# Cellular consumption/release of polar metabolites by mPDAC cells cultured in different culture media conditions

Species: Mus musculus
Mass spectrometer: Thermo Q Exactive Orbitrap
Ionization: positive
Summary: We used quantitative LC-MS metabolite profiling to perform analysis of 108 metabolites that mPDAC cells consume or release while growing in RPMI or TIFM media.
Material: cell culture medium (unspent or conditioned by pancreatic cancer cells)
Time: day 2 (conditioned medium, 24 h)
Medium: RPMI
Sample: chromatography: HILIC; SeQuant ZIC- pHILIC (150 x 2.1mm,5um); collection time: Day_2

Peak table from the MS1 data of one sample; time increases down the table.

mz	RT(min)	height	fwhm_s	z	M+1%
109.809	10.52	8.7e4	24	-	-
153.029	10.52	8.7e4	8	-	-
232.651	10.52	6.7e4	6	-	-
296.157	10.54	5.4e5	15	-	-
242.136	10.54	3.3e5	17	-	-
257.082	10.54	2.1e5	9	-	-
356.075	10.54	1.8e5	9	-	-
238.135	10.54	1.8e5	20	-	-
121.088	10.54	1.7e5	19	-	-
400.245	10.54	1.7e5	27	-	-
202.071	10.54	1.5e5	18	-	-
188.129	10.54	1.2e5	12	-	-
229.119	10.54	1.1e5	11	-	-
133.073	10.54	8.2e4	21	-	-
296.213	10.56	4.8e5	14	-	-
167.093	10.56	2.7e5	10	-	-
324.219	10.56	1.4e5	13	-	-
161.094	10.56	1.3e5	36	-	-
246.157	10.56	9.1e4	12	-	-
150.086	10.58	6.5e5	13	-	-
424.080	10.58	1.6e5	10	-	-
346.102	10.58	1.4e5	10	-	-
223.049	10.58	1.2e5	11	-	-
254.114	10.58	1.1e5	50	-	-
201.088	10.58	1.0e5	12	-	-
198.113	10.58	7.2e4	8	-	-
120.048	10.60	4.8e5	11	-	-
84.045	10.60	3.9e5	10	-	-
290.137	10.60	3.3e5	13	-	-
438.071	10.60	3.3e5	14	-	-
138.052	10.60	2.4e5	7	-	-
161.075	10.60	1.7e5	12	-	-
138.042	10.60	9.3e4	11	-	-
136.097	10.60	8.4e4	14	-	-
438.380	10.60	6.3e4	23	-	-
140.063	10.62	3.1e5	12	-	-
116.035	10.62	2.0e5	11	-	-
460.053	10.62	1.1e5	10	-	-
306.132	10.62	7.8e4	10	-	-
91.050	10.64	6.5e5	10	-	-
179.085	10.64	5.1e5	11	-	-
178.009	10.64	3.7e5	15	-	-
341.056	10.64	3.0e5	11	-	-
76.031	10.64	2.5e5	10	-	-
160.041	10.64	1.9e5	12	-	-
88.040	10.64	1.8e5	12	-	-
175.072	10.64	1.7e5	13	-	-
280.134	10.64	1.3e5	12	-	-
139.056	10.64	1.2e5	12	-	-
157.061	10.64	1.0e5	10	-	-
131.163	10.64	6.3e4	43	-	-
190.079	10.64	5.7e4	7	-	-
337.042	10.66	2.1e5	13	-	-
143.082	10.66	1.6e5	41	-	-
159.543	10.66	1.5e5	19	-	-
160.097	10.66	1.2e5	46	-	-
74.024	10.66	1.0e5	6	-	-
313.057	10.66	7.5e4	7	-	-
482.407	10.66	6.4e4	16	-	-
156.027	10.66	6.2e4	8	-	-
242.159	10.66	5.8e4	12	-	-
264.160	10.66	5.7e4	8	-	-
126.055	10.66	5.4e4	20	-	-
114.092	10.66	5.3e4	24	-	-
138.053	10.68	3.4e5	11	-	-
216.036	10.68	1.3e5	10	-	-
185.129	10.68	1.2e5	21	-	-
177.070	10.68	7.3e4	20	-	-
359.024	10.68	6.5e4	7	-	-
319.061	10.68	6.5e4	12	-	-
240.171	10.68	5.5e4	14	-	-
363.037	10.70	1.1e5	12	-	-
103.062	10.70	8.1e4	23	-	-
130.061	10.70	6.7e4	29	-	-
383.218	10.70	6.0e4	12	-	-
294.207	10.70	5.6e4	10	-	-
119.329	10.70	5.1e4	10	-	-
325.171	10.72	2.5e5	8	-	-
273.120	10.72	1.9e5	14	-	-
116.071	10.72	1.6e5	29	-	-
204.005	10.72	1.6e5	14	-	-
113.159	10.72	1.3e5	12	-	-
258.139	10.72	1.2e5	16	-	-
98.072	10.72	1.0e5	35	-	-
274.093	10.72	7.8e4	16	-	-
159.113	10.72	7.2e4	31	-	-
440.386	10.72	6.9e4	19	-	-
89.079	10.72	6.8e4	65	-	-
216.124	10.72	4.3e4	17	-	-
332.096	10.74	1.7e5	11	-	-
668.121	10.74	8.0e4	7	-	-
183.113	10.74	7.5e4	16	-	-
131.082	10.74	6.4e4	10	-	-
159.599	10.74	6.2e4	23	-	-
423.999	10.74	5.1e4	28	-	-
235.081	10.74	4.7e4	7	-	-
131.118	10.76	2.6e5	19	-	-
213.090	10.76	2.0e5	11	-	-
277.029	10.76	1.6e5	12	-	-
147.085	10.76	9.7e4	5	-	-
